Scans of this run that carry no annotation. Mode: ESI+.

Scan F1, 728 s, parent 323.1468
[111.9777,5]  [115.9653,3]  [123.0408,4]
[130.1487,3]  [131.0847,4]  [155.0867,6]
[156.9949,3]  [165.0683,3]  [171.1040,3]
[183.0840,3]  [191.0673,5]  [192.8710,4]
[201.1342,4]  [208.1068,3]  [211.0745,5]
[221.1084,4]  [226.1763,4]  [227.0802,4]
[229.0528,3]  [233.9018,4]  [234.0722,4]
[235.1301,4]  [253.1429,5]  [255.0651,10]
[256.9649,3]  [267.1160,3]  [271.0998,3]
[280.2608,3]  [281.0800,22]  [285.0394,3]
[296.3711,3]  [297.1056,4]  [321.1695,3]
[321.1898,4]  [321.3161,3]  [323.1469,100]

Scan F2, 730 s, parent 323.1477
[93.0301,7]  [115.0786,9]  [128.0760,6]
[144.0914,6]  [173.0958,5]  [184.8906,6]
[193.0847,6]  [194.0537,6]  [203.0372,5]
[207.1337,12]  [207.9565,7]  [209.0556,5]
[209.0793,6]  [210.0651,8]  [213.0552,7]
[222.1209,5]  [225.0902,6]  [227.0743,7]
[237.1127,7]  [241.0501,6]  [255.0622,6]
[261.8891,12]  [263.1146,6]  [276.1421,10]
[279.1628,5]  [281.0815,22]  [282.0645,6]
[282.0886,6]  [283.0990,6]  [297.1216,9]
[308.1564,7]  [315.6900,11]  [320.8768,7]
[321.1681,12]  [321.2560,7]  [323.1455,100]

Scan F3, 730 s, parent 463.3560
[85.1003,7]  [107.9712,8]  [113.0200,6]
[119.0896,6]  [123.0474,7]  [127.0381,7]
[130.9979,6]  [135.1190,7]  [137.0123,11]
[137.0580,11]  [139.1515,11]  [149.0965,7]
[153.1618,12]  [167.0692,12]  [179.1159,6]
[180.1122,11]  [185.0803,7]  [189.1618,10]
[207.0323,7]  [226.0611,8]  [232.0696,7]
[237.1140,9]  [239.2365,7]  [241.0410,6]
[252.1343,7]  [287.0803,8]  [297.2521,8]
[299.0672,8]  [323.1544,9]  [359.0355,7]
[373.2328,8]  [386.3837,7]  [449.2541,7]
[461.2387,14]  [461.3695,25]  [463.3581,100]

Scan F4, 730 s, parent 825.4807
[79.0534,5]  [133.1029,4]  [168.1444,5]
[175.1125,5]  [175.1321,6]  [181.0895,4]
[181.1445,5]  [191.1387,4]  [211.9399,4]
[223.0922,5]  [243.1737,4]  [251.1222,5]
[255.1289,6]  [311.2978,8]  [313.1266,4]
[319.1505,5]  [325.1335,5]  [342.1619,4]
[383.1971,5]  [385.2341,5]  [401.3479,6]
[409.2209,5]  [497.3389,5]  [507.1647,5]
[599.4734,6]  [661.5518,10]  [663.5110,7]
[692.9974,5]  [767.8658,5]  [810.5816,4]
[821.6016,66]  [822.5447,10]  [822.6084,50]
[822.7896,5]  [823.6119,16]  [825.4814,100]

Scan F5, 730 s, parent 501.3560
[97.0626,6]  [98.0674,4]  [101.0621,6]
[108.0034,5]  [123.0423,9]  [137.0575,6]
[146.0326,4]  [147.0794,4]  [149.0220,9]
[153.0517,4]  [153.0900,4]  [173.0613,4]
[179.0462,4]  [180.1040,4]  [180.8837,5]
[181.0873,5]  [184.1702,4]  [207.0081,4]
[237.1130,7]  [241.1841,4]  [267.1234,4]
[295.1446,4]  [299.0346,4]  [313.1774,4]
[313.2732,4]  [339.2012,4]  [375.3138,4]
[376.3274,5]  [463.3517,22]  [464.3624,10]
[498.3017,4]  [498.4218,5]  [499.1647,5]
[499.2504,26]  [499.4003,5]  [501.3557,100]

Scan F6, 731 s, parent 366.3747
[75.0434,5]  [95.0917,5]  [97.1007,6]
[111.1154,8]  [121.1024,15]  [123.0412,9]
[135.1192,10]  [137.0580,12]  [154.1652,7]
[168.1052,6]  [170.1532,7]  [175.0746,5]
[184.1665,7]  [193.0841,10]  [194.0574,6]
[196.0708,6]  [207.1005,5]  [209.0755,7]
[209.2305,5]  [235.0936,7]  [237.0699,7]
[237.1155,5]  [247.2384,7]  [266.1477,5]
[268.2596,7]  [276.1575,5]  [292.1954,6]
[293.1310,5]  [302.0381,5]  [303.2388,7]
[314.8312,5]  [320.0029,5]  [323.1503,5]
[331.3362,5]  [349.3504,36]  [366.3768,100]

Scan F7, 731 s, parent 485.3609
[109.1001,6]  [121.1010,5]  [149.0233,4]
[165.9773,5]  [179.1073,4]  [181.0851,5]
[187.1470,4]  [195.1030,6]  [196.0715,6]
[204.9981,4]  [219.0674,7]  [223.0280,5]
[223.0506,4]  [238.1154,4]  [255.1262,5]
[259.0975,4]  [265.2461,4]  [267.1218,4]
[269.1342,4]  [270.0089,4]  [288.1310,4]
[297.1589,4]  [299.1130,4]  [321.1641,4]
[330.7942,4]  [332.1628,4]  [343.1800,4]
[349.2759,6]  [377.1668,4]  [383.2364,4]
[396.8838,5]  [421.0367,5]  [441.8066,5]
[443.3198,5]  [483.2599,8]  [485.3647,100]

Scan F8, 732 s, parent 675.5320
[85.0981,3]  [101.0579,4]  [111.1213,4]
[141.1318,4]  [153.1286,3]  [155.0515,3]
[161.1186,3]  [173.0997,4]  [181.0806,3]
[197.0790,3]  [199.0013,3]  [215.1777,3]
[262.2398,3]  [278.0815,3]  [292.2957,5]
[312.1953,3]  [322.2111,3]  [325.1177,3]
[327.0666,3]  [329.1563,3]  [329.1938,3]
[489.2502,3]  [504.3860,3]  [511.2495,3]
[535.2505,3]  [537.4916,5]  [554.5162,8]
[657.5229,4]  [658.5081,5]  [658.6432,3]
[672.3437,3]  [672.4490,5]  [672.5460,6]
[673.5099,28]  [673.7776,4]  [675.5300,100]

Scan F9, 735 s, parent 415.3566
[80.9482,2]  [97.1014,3]  [123.0412,5]
[125.0591,7]  [141.0547,7]  [151.0741,15]
[152.0778,3]  [153.0544,100]  [177.0946,4]
[191.1093,6]  [205.1214,4]  [413.2300,3]
[415.3585,3]

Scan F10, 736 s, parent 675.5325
[95.0837,5]  [123.1200,4]  [159.1190,4]
[160.9806,4]  [173.0988,5]  [181.0813,6]
[191.1824,4]  [251.1344,5]  [262.2510,4]
[264.2648,8]  [279.3004,4]  [281.1491,4]
[282.2860,10]  [292.2938,4]  [298.1396,4]
[335.2112,6]  [451.4212,4]  [463.3056,4]
[465.3703,4]  [479.3482,8]  [593.1548,4]
[647.7819,4]  [657.5121,8]  [658.5319,5]
[659.5312,6]  [659.6569,4]  [660.6701,8]
[672.4178,4]  [672.4888,4]  [672.5504,8]
[673.3563,6]  [673.4120,6]  [673.5034,30]
[673.6292,4]  [673.6543,4]  [675.5360,100]

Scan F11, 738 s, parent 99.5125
[78.9986,13]  [83.9982,13]  [88.0066,68]
[89.0020,33]  [93.0008,12]  [97.0099,100]
[98.0092,39]

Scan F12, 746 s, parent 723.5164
[123.0467,2]  [149.0010,4]  [150.0074,1]
[201.0390,2]  [215.1488,2]  [229.0891,2]
[239.2360,2]  [269.0594,2]  [335.2500,2]
[371.2537,15]  [372.2556,2]  [375.2557,4]
[389.2641,4]  [395.1986,2]  [405.3013,3]
[419.1783,2]  [427.2836,8]  [445.2923,3]
[446.2959,2]  [450.2592,2]  [460.3466,2]
[469.3747,6]  [492.3505,2]  [493.3669,2]
[597.4835,2]  [609.8201,2]  [705.5082,25]
[706.5090,7]  [707.4995,3]  [719.4568,2]
[720.4930,10]  [720.9998,9]  [721.4584,2]
[721.5194,3]  [721.5757,4]  [723.5182,100]

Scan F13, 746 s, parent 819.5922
[80.0230,2]  [81.0307,1]  [81.0695,2]
[115.0828,2]  [123.0434,2]  [137.0719,2]
[152.0809,2]  [175.1529,3]  [176.0838,1]
[211.0611,2]  [245.2301,2]  [259.2099,4]
[270.9983,2]  [313.2752,4]  [337.2826,2]
[337.7088,2]  [405.1746,2]  [445.2667,2]
[459.2116,2]  [502.2780,2]  [589.4866,3]
[648.5950,2]  [663.4064,2]  [734.4088,2]
[801.5655,3]  [815.5227,2]  [815.7252,2]
[816.0651,2]  [816.6828,2]  [817.4000,1]
[817.4675,2]  [817.5146,2]  [817.5623,3]
[817.6328,2]  [817.7219,2]  [819.5905,100]

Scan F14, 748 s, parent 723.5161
[83.0843,7]  [97.0653,12]  [127.1534,8]
[193.0815,14]  [231.1002,7]  [235.1290,8]
[240.1484,7]  [263.1980,7]  [269.1357,7]
[277.2181,8]  [283.2570,8]  [300.2802,7]
[308.2960,8]  [340.3296,8]  [356.3502,9]
[368.1403,8]  [371.2523,25]  [375.2635,17]
[389.2675,11]  [427.2857,10]  [525.4853,8]
[597.4860,45]  [598.4985,9]  [685.4376,17]
[686.4620,8]  [705.4997,28]  [706.4973,14]
[719.5082,8]  [720.3146,13]  [720.4671,40]
[720.5254,11]  [720.7289,11]  [721.0068,12]
[721.4662,25]  [721.5160,22]  [723.5157,100]

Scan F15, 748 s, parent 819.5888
[107.0874,2]  [133.1014,3]  [151.0679,3]
[151.1100,3]  [163.1376,2]  [184.0697,4]
[201.1627,2]  [203.0650,2]  [213.1660,2]
[217.1452,2]  [227.1473,2]  [227.1972,2]
[229.2014,2]  [311.1790,2]  [313.2662,4]
[314.2833,2]  [337.2366,2]  [356.0729,3]
[485.3318,3]  [516.3262,2]  [521.2451,2]
[589.4800,8]  [590.5085,4]  [815.5150,3]
[815.5669,6]  [815.7390,3]  [816.0673,9]
[816.5086,6]  [816.5552,5]  [816.6840,3]
[817.4841,3]  [817.5587,2]  [817.5943,3]
[817.7092,2]  [817.7891,3]  [819.5908,100]

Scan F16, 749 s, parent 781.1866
[123.0767,3]  [153.0516,3]  [161.1355,6]
[181.0874,3]  [207.0337,5]  [223.0586,3]
[225.0401,5]  [226.0408,7]  [249.1184,3]
[265.0259,3]  [267.0095,6]  [268.9925,5]
[281.0473,4]  [285.0090,3]  [299.0597,11]
[300.0627,12]  [355.0657,6]  [356.0651,4]
[359.0302,5]  [359.0707,3]  [371.0985,8]
[372.1017,6]  [373.1054,10]  [446.1157,3]
[447.1282,3]  [506.0844,3]  [647.5511,3]
[693.9960,10]  [737.5719,3]  [777.5614,7]
[778.4603,3]  [778.5618,11]  [778.7467,4]
[779.4885,6]  [779.5643,8]  [781.1848,100]

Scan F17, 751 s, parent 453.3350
[89.9667,5]  [123.9408,4]  [130.1671,5]
[136.1209,4]  [137.0583,10]  [141.1387,4]
[156.1057,5]  [157.0491,5]  [163.0744,6]
[171.0315,4]  [178.1018,5]  [179.0682,5]
[187.0373,72]  [188.0391,6]  [205.0465,4]
[237.1126,4]  [249.1153,10]  [252.0891,4]
[259.1004,5]  [263.1296,4]  [265.1158,5]
[274.1300,6]  [276.1555,4]  [293.1302,7]
[350.2544,5]  [368.1175,6]  [370.9593,4]
[379.3256,7]  [398.2340,4]  [410.3770,9]
[412.7488,6]  [436.4138,9]  [439.3476,5]
[451.2246,17]  [451.2817,15]  [453.3357,100]

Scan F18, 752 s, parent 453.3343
[97.0654,5]  [121.0612,5]  [123.0393,14]
[125.0173,9]  [137.0141,5]  [138.0089,5]
[139.0036,5]  [153.0935,5]  [156.9775,6]
[179.1099,6]  [183.0602,5]  [184.1323,6]
[187.0389,83]  [188.0403,17]  [197.0844,5]
[198.1824,7]  [205.0517,6]  [209.0809,9]
[223.0594,5]  [223.0923,8]  [227.1055,6]
[231.0967,5]  [235.0038,5]  [237.1055,5]
[261.1485,9]  [278.1374,5]  [282.2789,6]
[321.1667,6]  [365.1524,6]  [377.1536,6]
[397.3535,5]  [410.3582,5]  [450.4104,11]
[451.2338,22]  [451.2859,10]  [453.3364,100]

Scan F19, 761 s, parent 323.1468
[104.9915,5]  [115.0717,5]  [116.9714,5]
[151.1170,4]  [155.9397,5]  [167.1456,4]
[173.0594,7]  [179.1046,5]  [184.0581,8]
[191.0708,5]  [191.1021,6]  [192.8704,4]
[193.0786,5]  [207.1333,5]  [210.0716,5]
[228.0818,4]  [230.8595,6]  [233.9940,4]
[237.1083,5]  [239.0714,4]  [241.0492,4]
[243.0635,5]  [254.2511,7]  [255.0649,17]
[257.0822,4]  [261.8955,5]  [263.1306,5]
[271.0905,9]  [281.0817,8]  [282.0875,5]
[303.1442,6]  [306.1552,4]  [321.1291,19]
[321.1694,6]  [321.2163,5]  [323.1474,100]

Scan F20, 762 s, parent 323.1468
[107.0859,4]  [122.1044,5]  [123.0406,11]
[168.0563,4]  [174.0685,4]  [179.0790,3]
[200.0424,2]  [211.0686,2]  [213.0552,4]
[225.0539,4]  [227.0642,3]  [232.1324,3]
[235.1293,10]  [241.0430,3]  [249.1550,4]
[249.2386,3]  [253.1037,4]  [259.0710,2]
[259.9077,6]  [260.8379,3]  [268.1196,2]
[270.9941,3]  [271.1147,5]  [281.0860,13]
[285.1115,3]  [292.1000,4]  [303.0849,3]
[303.1993,3]  [303.3054,2]  [308.6760,4]
[311.1267,3]  [321.1172,3]  [321.2010,8]
[323.1472,100]

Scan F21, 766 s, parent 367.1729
[81.0678,16]  [86.0626,15]  [90.9734,15]
[95.0529,16]  [111.0814,35]  [137.0592,87]
[137.0950,14]  [138.0682,16]  [145.0291,14]
[145.1038,16]  [163.0363,23]  [164.0787,34]
[175.0357,18]  [179.0761,19]  [181.0880,15]
[193.0849,61]  [197.0829,27]  [207.0564,17]
[209.0773,27]  [210.0813,21]  [219.1320,25]
[237.1089,35]  [269.1391,15]  [277.1428,14]
[291.1560,16]  [291.1879,18]  [293.1356,45]
[295.1468,15]  [306.9499,16]  [307.1666,34]
[309.1014,14]  [311.1834,37]  [341.1204,20]
[349.2016,19]  [365.1615,42]  [365.1878,100]

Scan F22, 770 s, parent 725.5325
[81.0655,2]  [94.0728,3]  [98.9850,2]
[109.1022,3]  [119.0887,3]  [121.0995,4]
[123.1192,2]  [135.1196,2]  [183.0449,3]
[237.1114,2]  [239.0835,2]  [239.1172,2]
[256.2336,2]  [263.2316,2]  [335.2556,5]
[336.2573,3]  [337.2733,5]  [338.2840,3]
[359.2433,2]  [371.2556,7]  [372.2586,4]
[405.3019,3]  [427.2822,12]  [445.3035,6]
[597.4888,44]  [598.4925,22]  [599.5079,5]
[685.4307,4]  [687.5345,2]  [707.5245,45]
[708.5242,14]  [709.4974,2]  [710.5416,3]
[723.5189,6]  [723.5860,3]  [725.5341,100]

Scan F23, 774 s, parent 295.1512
[107.0861,17]  [113.0548,13]  [123.0427,59]
[124.0429,15]  [138.0674,12]  [141.0936,8]
[153.0507,12]  [163.0821,9]  [164.0746,15]
[177.0465,12]  [177.0871,35]  [179.1102,11]
[180.0709,15]  [193.0522,14]  [193.0865,29]
[195.0995,26]  [210.2432,12]  [229.0164,8]
[233.1104,6]  [233.1509,9]  [235.1129,11]
[235.1369,16]  [236.0948,11]  [237.1151,27]
[238.1156,13]  [251.0896,5]  [252.1960,14]
[255.1039,14]  [258.0947,12]  [292.3396,7]
[293.0882,16]  [293.1387,19]  [293.1799,26]
[295.1545,100]

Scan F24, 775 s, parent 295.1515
[85.1030,9]  [90.9756,13]  [97.1025,15]
[109.0973,10]  [137.8311,10]  [147.1134,9]
[158.9463,16]  [177.0902,10]  [179.1065,16]
[189.1594,10]  [195.0990,11]  [196.1003,13]
[213.0519,13]  [221.1161,28]  [223.0964,14]
[226.9480,11]  [235.0914,12]  [235.1344,30]
[237.1075,10]  [237.1585,12]  [238.1785,8]
[253.0768,11]  [259.1210,13]  [277.1729,13]
[293.1414,40]  [293.3117,15]  [295.1548,100]

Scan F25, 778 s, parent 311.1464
[80.0003,12]  [80.9476,11]  [82.9442,8]
[109.0999,10]  [111.1223,8]  [123.0363,20]
[123.0746,8]  [137.0575,11]  [139.0758,9]
[140.9853,8]  [141.9890,9]  [160.9568,10]
[162.0696,10]  [165.0838,11]  [169.0483,10]
[170.1570,11]  [175.1059,9]  [181.1611,8]
[189.1592,10]  [195.0992,10]  [203.0300,11]
[205.9671,9]  [211.1280,13]  [237.1090,12]
[239.0987,14]  [243.0666,11]  [249.1319,12]
[251.1236,22]  [257.0800,16]  [269.0808,12]
[291.1207,12]  [293.2139,12]  [301.2063,10]
[309.1350,14]  [309.1705,19]  [311.1448,100]

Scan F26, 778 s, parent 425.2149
[81.0672,17]  [83.0108,17]  [99.0453,15]
[121.0600,24]  [123.0410,60]  [124.0466,29]
[137.1003,18]  [139.0373,23]  [145.0162,14]
[149.0937,25]  [159.1138,19]  [165.0919,33]
[175.0764,16]  [175.1125,14]  [177.0914,28]
[177.1734,14]  [187.1096,17]  [193.0830,13]
[197.0849,28]  [205.1188,24]  [235.1336,24]
[237.1083,30]  [239.1271,21]  [293.1413,32]
[295.1490,37]  [303.2306,14]  [311.1470,14]
[349.1654,20]  [373.3136,22]  [399.2124,15]
[407.3332,17]  [423.0732,14]  [423.1502,21]
[423.1955,83]  [423.2543,27]  [425.2124,100]

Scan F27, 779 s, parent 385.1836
[81.0696,13]  [121.0628,14]  [123.0418,67]
[123.0787,22]  [135.0753,14]  [137.0568,50]
[147.1032,17]  [162.0792,12]  [181.0850,16]
[183.0696,12]  [183.1003,14]  [187.1111,13]
[194.0925,12]  [195.0946,12]  [209.0782,19]
[211.0960,13]  [213.0769,19]  [238.1208,17]
[254.0842,15]  [255.1228,26]  [266.1512,13]
[271.0390,13]  [297.1270,15]  [306.2010,12]
[311.1402,30]  [313.0834,23]  [323.1582,13]
[323.1816,12]  [324.9398,15]  [339.3441,14]
[356.0901,13]  [383.1696,48]  [383.2116,26]
[383.2421,28]  [383.3325,25]  [385.1836,100]

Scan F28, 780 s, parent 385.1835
[121.0609,16]  [122.0437,11]  [128.1044,10]
[133.0620,8]  [137.0562,45]  [163.0760,10]
[165.0526,13]  [170.0746,10]  [179.1006,12]
[180.1220,15]  [181.0783,10]  [183.0651,8]
[195.1000,10]  [197.0771,32]  [235.0913,9]
[251.1200,13]  [253.1187,11]  [254.1439,11]
[255.1332,11]  [267.1276,13]  [275.1566,8]
[277.1417,11]  [281.1334,10]  [283.0825,10]
[325.1886,11]  [327.1576,9]  [340.8658,13]
[343.2166,10]  [358.9763,8]  [359.0753,18]
[365.2286,8]  [367.1597,8]  [383.1339,13]
[383.1655,39]  [383.2073,51]  [385.1832,100]

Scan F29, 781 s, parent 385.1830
[89.0786,12]  [101.0610,11]  [121.0650,13]
[123.0436,38]  [137.0577,33]  [149.0947,11]
[159.0793,13]  [169.0452,10]  [179.0689,10]
[183.0652,22]  [188.0370,12]  [195.1037,11]
[197.0775,14]  [215.0908,10]  [217.0490,13]
[237.1112,13]  [239.1145,10]  [255.1194,30]
[267.1166,14]  [270.1341,11]  [309.1639,17]
[311.1878,10]  [313.0641,11]  [325.0622,12]
[326.0075,13]  [331.0824,22]  [338.1667,10]
[341.0626,19]  [356.0931,12]  [357.0974,15]
[359.0822,14]  [383.1620,39]  [383.2030,23]
[383.2472,20]  [383.3550,10]  [385.1846,100]

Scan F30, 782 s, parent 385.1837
[105.0726,19]  [123.0414,43]  [137.0569,20]
[137.9903,17]  [138.0626,11]  [145.0289,12]
[167.0762,18]  [179.0608,14]  [181.0840,46]
[183.0597,14]  [193.0880,12]  [194.0869,15]
[197.0401,12]  [197.0789,20]  [198.0792,13]
[205.0819,13]  [219.0957,13]  [237.1066,15]
[239.0830,15]  [254.1135,12]  [255.1265,19]
[275.0526,15]  [277.1405,14]  [295.1113,13]
[301.0367,13]  [304.3073,13]  [343.0446,17]
[343.6802,13]  [345.2325,15]  [356.0895,21]
[359.0795,12]  [370.1792,12]  [383.1242,18]
[383.1676,28]  [383.2064,16]  [385.1869,100]

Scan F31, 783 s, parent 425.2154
[101.0685,18]  [123.0492,20]  [135.0863,23]
[137.0527,35]  [137.0963,25]  [150.0636,16]
[153.1252,16]  [163.1103,16]  [165.0884,48]
[165.1655,19]  [179.0677,19]  [181.0945,17]
[181.1972,15]  [195.0643,25]  [203.1062,17]
[209.0805,31]  [223.0914,26]  [237.1088,35]
[253.1286,16]  [255.1203,16]  [263.2021,18]
[293.1292,29]  [293.2160,22]  [294.1407,18]
[295.1601,38]  [306.0618,16]  [307.1505,34]
[331.1143,18]  [338.6915,17]  [350.1718,23]
[368.9707,16]  [408.3862,27]  [423.2038,75]
[423.2380,34]  [423.3021,36]  [425.2184,100]

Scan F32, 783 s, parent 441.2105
[85.1005,19]  [95.0837,19]  [109.1020,19]
[113.0591,19]  [116.0568,20]  [123.0439,54]
[137.0538,18]  [139.0356,22]  [165.0349,22]
[166.0521,20]  [167.0138,24]  [175.0771,19]
[179.1040,28]  [181.0805,23]  [187.0073,19]
[191.1821,19]  [193.0876,27]  [193.1299,32]
[197.0860,24]  [209.0801,23]  [237.1210,21]
[238.1174,32]  [239.1178,19]  [251.1298,28]
[251.1657,19]  [263.1140,20]  [267.1180,23]
[311.1516,45]  [311.1913,22]  [313.2538,23]
[379.2039,24]  [389.3469,29]  [409.1808,21]
[439.2051,43]  [439.2239,48]  [441.2114,100]

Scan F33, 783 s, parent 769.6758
[143.0856,7]  [162.9727,11]  [164.9871,18]
[179.0012,82]  [180.0008,17]  [180.9839,24]
[194.9977,96]  [196.9909,14]  [197.0138,33]
[198.9570,7]  [198.9912,8]  [210.9890,11]
[213.0069,16]  [214.0077,12]  [214.9927,14]
[217.1402,8]  [229.0005,21]  [267.0940,9]
[300.3075,9]  [323.1974,12]  [382.2238,7]
[385.1841,13]  [394.4230,7]  [465.2418,16]
[466.2307,9]  [467.2613,15]  [472.4422,7]
[487.2152,7]  [488.2197,11]  [504.4139,7]
[605.4687,7]  [723.5341,11]  [766.7036,8]
[767.4590,100]  [767.5449,7]  [769.6805,93]

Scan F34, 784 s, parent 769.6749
[123.0416,9]  [162.9718,7]  [164.9855,33]
[165.9831,9]  [170.9806,15]  [179.0032,38]
[180.0041,12]  [180.9804,14]  [181.9779,11]
[189.0297,7]  [194.9970,49]  [195.9938,15]
[196.9779,21]  [197.0099,23]  [198.0079,10]
[209.0805,7]  [210.9879,8]  [213.0053,19]
[214.0078,7]  [214.9882,21]  [216.9994,10]
[229.0055,19]  [247.0150,7]  [264.2737,12]
[267.0847,9]  [283.1013,9]  [323.1985,12]
[325.2172,14]  [436.2857,8]  [465.2362,8]
[467.2585,8]  [489.2337,9]  [767.4053,11]
[767.4631,73]  [767.7112,12]  [769.6677,100]

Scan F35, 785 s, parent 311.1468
[77.0371,8]  [93.0319,11]  [102.0904,8]
[116.0684,11]  [121.0655,8]  [123.0420,10]
[125.0453,8]  [138.0591,10]  [139.0721,17]
[142.1210,12]  [145.1049,11]  [154.9835,10]
[157.1358,8]  [159.0412,9]  [163.0248,8]
[174.0786,9]  [181.0850,15]  [183.0823,9]
[197.0757,18]  [223.0940,10]  [226.9620,10]
[235.0009,10]  [237.1098,18]  [242.1210,14]
[249.1123,9]  [251.1601,9]  [253.1430,9]
[257.0888,13]  [261.1698,16]  [263.1224,8]
[288.8513,8]  [303.1158,10]  [309.1290,47]
[309.1623,31]  [309.1947,13]  [311.1441,100]

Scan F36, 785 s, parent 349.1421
[123.0422,93]  [123.0821,49]  [137.0941,33]
[145.0488,43]  [158.9666,38]  [184.9798,38]
[209.0809,77]  [219.0844,29]  [230.0840,38]
[234.1278,57]  [235.0961,100]  [237.0689,32]
[247.9780,51]  [251.1261,49]  [263.1515,39]
[273.1371,32]  [283.1161,26]  [288.2248,33]
[291.1272,99]  [291.1675,67]  [292.1548,20]
[293.1942,25]  [303.1916,28]  [347.1406,29]
[347.2360,49]  [347.2617,29]

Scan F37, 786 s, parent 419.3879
[87.0449,6]  [107.0846,6]  [109.0478,6]
[113.0600,7]  [121.0648,6]  [123.0447,16]
[133.9756,6]  [139.1196,6]  [143.0325,6]
[151.1189,7]  [153.0905,6]  [165.0540,9]
[167.1164,7]  [169.0526,7]  [190.0284,6]
[193.0403,6]  [193.0809,9]  [195.1020,6]
[215.1328,6]  [223.1698,6]  [237.1077,6]
[251.1254,11]  [252.2068,8]  [253.1853,6]
[321.1304,9]  [353.2702,12]  [361.1004,6]
[363.1553,6]  [374.2827,8]  [379.1687,6]
[389.0865,7]  [390.0906,6]  [403.2140,5]
[417.2225,12]  [417.3329,6]  [419.3872,100]

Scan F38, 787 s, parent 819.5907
[151.0769,3]  [178.9973,3]  [187.0370,18]
[278.2681,3]  [281.0533,3]  [281.2770,3]
[285.0505,3]  [298.2719,4]  [301.0733,2]
[354.9856,3]  [355.0742,6]  [357.0645,4]
[504.1056,3]  [521.5067,2]  [555.2659,4]
[563.5038,3]  [637.5264,3]  [655.4893,5]
[655.5393,53]  [656.5439,21]  [657.5543,9]
[658.5511,4]  [759.5726,3]  [801.5884,3]
[802.4966,3]  [815.5667,6]  [815.6334,8]
[815.7100,4]  [816.5628,2]  [816.6149,5]
[816.7335,4]  [817.4383,7]  [817.6373,11]
[819.5922,100]

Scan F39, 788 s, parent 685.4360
[97.9939,10]  [107.0843,8]  [123.0468,8]
[181.0857,9]  [203.1041,8]  [205.0125,8]
[235.1419,11]  [236.1310,8]  [238.2610,12]
[251.1234,10]  [264.1924,8]  [282.2804,14]
[286.2732,15]  [300.2951,25]  [310.1855,9]
[314.3052,17]  [322.1644,8]  [323.1406,8]
[329.1573,8]  [345.9892,9]  [351.2263,8]
[355.2081,10]  [385.1856,8]  [396.4221,9]
[459.4343,8]  [477.2144,9]  [553.2500,9]
[651.4106,11]  [681.7003,12]  [682.6708,25]
[682.7141,11]  [683.4088,11]  [683.4697,10]
[683.5373,27]  [683.6937,14]  [685.4340,100]

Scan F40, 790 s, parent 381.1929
[123.1202,28]  [133.0994,13]  [137.0383,13]
[137.0705,12]  [139.0394,10]  [156.9714,11]
[179.0680,13]  [180.9379,13]  [189.0609,18]
[193.0877,11]  [195.0320,13]  [195.0608,10]
[195.1080,12]  [197.0453,11]  [197.1470,12]
[209.0544,11]  [211.0640,16]  [211.1311,11]
[221.1116,28]  [223.0974,21]  [234.8628,14]
[237.1106,17]  [245.0829,22]  [245.1351,10]
[247.1657,10]  [251.1289,24]  [257.1586,13]
[271.0985,14]  [295.1506,23]  [313.1444,100]
[314.1523,13]  [321.1343,12]  [321.1770,16]
[364.3090,14]  [379.1622,24]  [379.2131,78]

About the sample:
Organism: Citrus sinensis
MS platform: maXis 4G
Preparation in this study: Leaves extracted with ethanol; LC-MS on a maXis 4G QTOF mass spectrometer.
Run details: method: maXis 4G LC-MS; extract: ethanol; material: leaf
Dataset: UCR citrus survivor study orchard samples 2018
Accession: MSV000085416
